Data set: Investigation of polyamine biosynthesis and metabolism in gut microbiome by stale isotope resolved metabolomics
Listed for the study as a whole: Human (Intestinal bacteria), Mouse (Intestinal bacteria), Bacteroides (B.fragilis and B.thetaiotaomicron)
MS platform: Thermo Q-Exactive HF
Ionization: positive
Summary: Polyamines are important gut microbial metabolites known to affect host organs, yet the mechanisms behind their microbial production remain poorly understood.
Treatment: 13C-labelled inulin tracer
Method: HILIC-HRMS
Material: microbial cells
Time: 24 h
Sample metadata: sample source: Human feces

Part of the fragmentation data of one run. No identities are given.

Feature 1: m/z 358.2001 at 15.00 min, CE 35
90.0918 2
212.0950 100
213.0981 4

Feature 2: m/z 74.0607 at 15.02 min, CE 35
56.0504 1
74.0608 100

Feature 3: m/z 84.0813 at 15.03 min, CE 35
55.0551 2
56.0504 14
67.0551 1
84.0814 100

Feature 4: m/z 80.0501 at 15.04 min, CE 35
53.0395 1
63.9986 1
80.0501 100

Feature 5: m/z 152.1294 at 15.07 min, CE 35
87.0913 3
88.0948 100
89.0981 14
97.0652 2
134.0997 11
135.1031 30
152.1296 4

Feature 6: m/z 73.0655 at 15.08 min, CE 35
53.0033 6
55.0552 8
57.0497 6
59.3840 5
73.0656 100

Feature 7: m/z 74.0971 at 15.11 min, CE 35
56.0503 1
74.0971 100

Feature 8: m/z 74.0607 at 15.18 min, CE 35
73.0655 4
74.0608 100
74.0972 52

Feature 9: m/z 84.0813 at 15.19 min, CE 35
55.0552 2
56.0504 15
67.0550 1
84.0814 100

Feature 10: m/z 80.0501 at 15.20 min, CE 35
53.0395 2
63.9986 1
80.0501 100

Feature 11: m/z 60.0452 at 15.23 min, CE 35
59.0612 7
60.0453 100
60.0817 1

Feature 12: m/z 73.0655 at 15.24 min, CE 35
53.0032 7
55.0188 3
55.0554 3
64.0828 3
73.0656 100

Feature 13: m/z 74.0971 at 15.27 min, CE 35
53.0033 1
56.0505 1
61.0374 1
74.0972 100

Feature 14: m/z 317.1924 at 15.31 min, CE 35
102.1281 100
103.1313 3

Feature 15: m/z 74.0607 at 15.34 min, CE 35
56.0503 1
74.0608 100

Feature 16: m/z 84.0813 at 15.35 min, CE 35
55.0551 1
56.0504 15
67.0550 1
84.0814 100

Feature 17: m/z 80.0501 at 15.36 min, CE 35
53.0395 1
63.9986 1
80.0501 100

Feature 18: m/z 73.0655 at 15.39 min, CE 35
52.8868 3
53.0032 5
53.7388 3
55.0188 3
55.0552 5
59.0877 3
62.9506 4
64.1004 3
73.0656 100

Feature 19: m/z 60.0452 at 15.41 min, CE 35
59.0613 7
60.0453 100
60.0818 1

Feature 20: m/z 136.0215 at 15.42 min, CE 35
59.0500 2
81.0705 2
93.0703 3
95.0860 1
109.0108 1
136.0216 100

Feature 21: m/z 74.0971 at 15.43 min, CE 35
56.0504 1
74.0971 100

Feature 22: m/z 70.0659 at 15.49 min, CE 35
68.0502 1
70.0659 100

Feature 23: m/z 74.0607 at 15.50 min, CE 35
56.0504 1
72.0447 1
74.0608 100

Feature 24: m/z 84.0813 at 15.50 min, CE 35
55.0551 2
56.0504 14
67.0550 1
84.0814 100

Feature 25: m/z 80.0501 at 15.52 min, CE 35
53.0395 2
63.9985 1
80.0501 100

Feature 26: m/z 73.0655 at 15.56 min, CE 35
53.0030 13
55.0550 5
55.1671 3
66.0905 3
73.0655 100

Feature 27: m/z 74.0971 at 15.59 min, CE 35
56.0504 1
72.0451 1
74.0971 100

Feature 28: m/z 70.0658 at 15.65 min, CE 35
68.0502 1
70.0659 100

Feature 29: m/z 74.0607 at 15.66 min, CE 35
53.0031 1
74.0608 100

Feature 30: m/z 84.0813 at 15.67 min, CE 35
55.0551 2
56.0504 15
67.0551 1
84.0814 100

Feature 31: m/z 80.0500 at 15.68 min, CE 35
53.0395 2
63.9986 1
80.0501 100

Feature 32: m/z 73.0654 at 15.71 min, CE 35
53.0030 12
55.0551 10
64.3844 2
69.3323 2
69.6451 2
73.0655 100

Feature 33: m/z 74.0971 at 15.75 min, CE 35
56.0503 1
74.0971 100

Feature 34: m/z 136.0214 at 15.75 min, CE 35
59.0501 3
74.0792 1
81.0706 2
91.0546 1
93.0704 3
95.0861 1
136.0215 100

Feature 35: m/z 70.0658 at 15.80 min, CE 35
68.0503 1
70.0659 100

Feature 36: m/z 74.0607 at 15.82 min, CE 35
56.0505 1
74.0608 100

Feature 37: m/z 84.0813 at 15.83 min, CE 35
55.0551 3
56.0504 15
67.0551 2
82.0658 1
84.0814 100

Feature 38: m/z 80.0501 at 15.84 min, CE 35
53.0395 1
63.9984 1
80.0501 100

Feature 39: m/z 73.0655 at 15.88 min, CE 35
53.0031 8
55.0187 6
73.0655 100

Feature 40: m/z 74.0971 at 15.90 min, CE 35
56.0504 1
74.0971 100

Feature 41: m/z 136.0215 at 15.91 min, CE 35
59.0500 3
81.0706 2
91.0548 1
93.0703 3
95.0862 1
136.0216 100

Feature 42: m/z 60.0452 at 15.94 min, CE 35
59.0613 7
60.0453 100
60.0816 1

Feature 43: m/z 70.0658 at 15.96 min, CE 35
68.0502 2
70.0659 100

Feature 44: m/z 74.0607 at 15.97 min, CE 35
73.0657 3
74.0608 100
74.0972 76

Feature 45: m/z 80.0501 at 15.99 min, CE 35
53.0394 2
63.9985 1
80.0501 100

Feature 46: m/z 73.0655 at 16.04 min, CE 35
53.0030 14
55.0188 3
60.3020 3
73.0655 100

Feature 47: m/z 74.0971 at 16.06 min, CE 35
56.0503 1
74.0972 100

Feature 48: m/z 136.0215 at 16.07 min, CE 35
59.0500 3
81.0705 2
93.0705 3
95.0860 1
136.0216 100

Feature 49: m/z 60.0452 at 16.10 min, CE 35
59.0613 7
60.0453 100
60.0817 1

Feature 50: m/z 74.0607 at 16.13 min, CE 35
73.0654 4
74.0608 100
74.0971 76

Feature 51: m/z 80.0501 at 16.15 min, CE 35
53.0395 1
63.9986 1
80.0501 100

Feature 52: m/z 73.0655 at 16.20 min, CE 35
53.0031 4
55.0552 5
56.7775 2
65.3784 2
65.7335 2
71.0300 3
73.0655 100

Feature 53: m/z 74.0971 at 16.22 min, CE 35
56.0504 2
74.0971 100

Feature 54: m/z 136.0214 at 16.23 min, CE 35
59.0500 3
81.0705 1
93.0703 2
95.0860 1
136.0215 100

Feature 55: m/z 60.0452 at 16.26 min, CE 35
59.0612 6
60.0452 100
60.0816 1

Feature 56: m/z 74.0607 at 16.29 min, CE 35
56.0504 1
74.0608 100

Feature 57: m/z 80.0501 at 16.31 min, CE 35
53.0395 2
63.9986 1
80.0501 100

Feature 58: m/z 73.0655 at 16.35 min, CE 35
51.2095 3
53.0032 6
55.0550 5
71.3478 3
73.0655 100

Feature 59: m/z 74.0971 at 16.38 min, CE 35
56.0504 1
74.0971 100

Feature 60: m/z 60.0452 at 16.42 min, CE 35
59.0613 7
60.0453 100
60.0817 1

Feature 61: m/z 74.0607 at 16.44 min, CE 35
56.0503 1
74.0608 100

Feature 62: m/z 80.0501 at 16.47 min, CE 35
53.0394 2
63.9986 1
80.0501 100

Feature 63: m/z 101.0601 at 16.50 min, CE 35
58.0659 33
72.0815 16
74.0608 8
74.0971 100
101.0601 8

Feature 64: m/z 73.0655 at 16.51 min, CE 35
53.0031 7
55.0553 3
57.3818 3
73.0655 100

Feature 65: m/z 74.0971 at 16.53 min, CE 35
56.0504 1
74.0972 100

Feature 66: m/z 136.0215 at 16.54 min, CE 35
59.0500 2
81.0704 2
91.0548 1
93.0704 2
95.0859 1
136.0216 100

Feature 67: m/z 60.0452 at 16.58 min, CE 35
59.0613 8
60.0453 100
60.0816 1

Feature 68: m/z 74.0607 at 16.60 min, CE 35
56.0504 1
74.0608 100

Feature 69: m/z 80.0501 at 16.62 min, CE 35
53.0396 1
63.9986 1
80.0502 100

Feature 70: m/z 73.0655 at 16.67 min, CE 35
50.3617 2
50.4037 2
52.4514 2
53.0030 8
54.2182 2
55.0188 3
55.0550 4
56.0903 2
73.0655 100

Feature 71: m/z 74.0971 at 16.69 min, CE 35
56.0503 2
74.0971 100

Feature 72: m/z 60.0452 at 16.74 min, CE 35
59.0613 7
60.0453 100
60.0816 1

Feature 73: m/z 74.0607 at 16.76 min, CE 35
56.0504 1
74.0608 100

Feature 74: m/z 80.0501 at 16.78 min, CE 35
53.0395 2
63.9986 1
80.0501 100

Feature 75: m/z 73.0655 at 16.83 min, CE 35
53.0031 14
55.0186 2
55.0550 6
63.3765 3
67.3503 2
73.0655 100

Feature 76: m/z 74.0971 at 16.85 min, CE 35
73.0655 3
74.0608 100
74.0972 78

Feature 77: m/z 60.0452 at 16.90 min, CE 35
59.0613 7
60.0453 100
60.0816 1

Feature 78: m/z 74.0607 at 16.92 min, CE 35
56.0504 1
74.0608 100

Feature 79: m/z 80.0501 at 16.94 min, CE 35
53.0395 2
63.9986 1
80.0501 100

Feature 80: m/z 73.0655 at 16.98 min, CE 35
53.0031 12
54.4505 2
55.0187 3
55.0552 4
71.0297 2
71.0373 2
73.0655 100

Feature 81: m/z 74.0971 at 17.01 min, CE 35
56.0505 1
74.0971 100

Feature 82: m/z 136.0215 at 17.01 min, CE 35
59.0499 2
81.0704 1
91.0549 1
93.0703 3
95.0860 1
136.0216 100

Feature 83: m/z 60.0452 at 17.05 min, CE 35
59.0613 8
60.0453 100
60.0817 1

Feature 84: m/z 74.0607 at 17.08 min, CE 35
56.0504 1
74.0608 100

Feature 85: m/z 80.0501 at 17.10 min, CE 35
53.0395 2
63.9986 1
80.0501 100

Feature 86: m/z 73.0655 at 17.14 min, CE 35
50.8488 2
53.0031 16
54.4052 2
55.0551 6
73.0655 100

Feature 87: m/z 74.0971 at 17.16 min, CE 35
56.0503 1
74.0971 100

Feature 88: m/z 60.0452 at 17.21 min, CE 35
59.0613 7
60.0453 100
60.0816 1

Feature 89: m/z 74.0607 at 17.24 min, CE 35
73.0656 5
74.0608 100
74.0971 76

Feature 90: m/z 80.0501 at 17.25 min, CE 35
53.0395 2
63.9986 1
80.0501 100

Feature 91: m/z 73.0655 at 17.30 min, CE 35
53.0031 6
55.0188 5
55.0551 12
59.5219 3
73.0655 100

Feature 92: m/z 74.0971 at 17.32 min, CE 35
73.0656 3
74.0608 100
74.0972 84

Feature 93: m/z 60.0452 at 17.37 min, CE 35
59.0613 7
60.0453 100
60.0817 1

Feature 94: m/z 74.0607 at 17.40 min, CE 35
56.0504 1
74.0608 100

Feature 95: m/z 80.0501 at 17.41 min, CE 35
53.0395 2
63.9986 1
80.0501 100

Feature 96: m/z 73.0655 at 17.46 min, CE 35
53.0030 7
55.0186 3
66.0429 4
73.0655 100

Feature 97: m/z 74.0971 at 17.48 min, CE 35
73.0655 2
74.0608 100
74.0971 76

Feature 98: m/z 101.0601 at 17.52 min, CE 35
55.0551 2
58.0660 33
72.0815 16
74.0608 7
74.0971 100
101.0601 8

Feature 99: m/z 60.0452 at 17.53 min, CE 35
59.0613 8
60.0453 100
60.0817 1

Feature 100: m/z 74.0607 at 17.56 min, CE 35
56.0504 1
74.0608 100
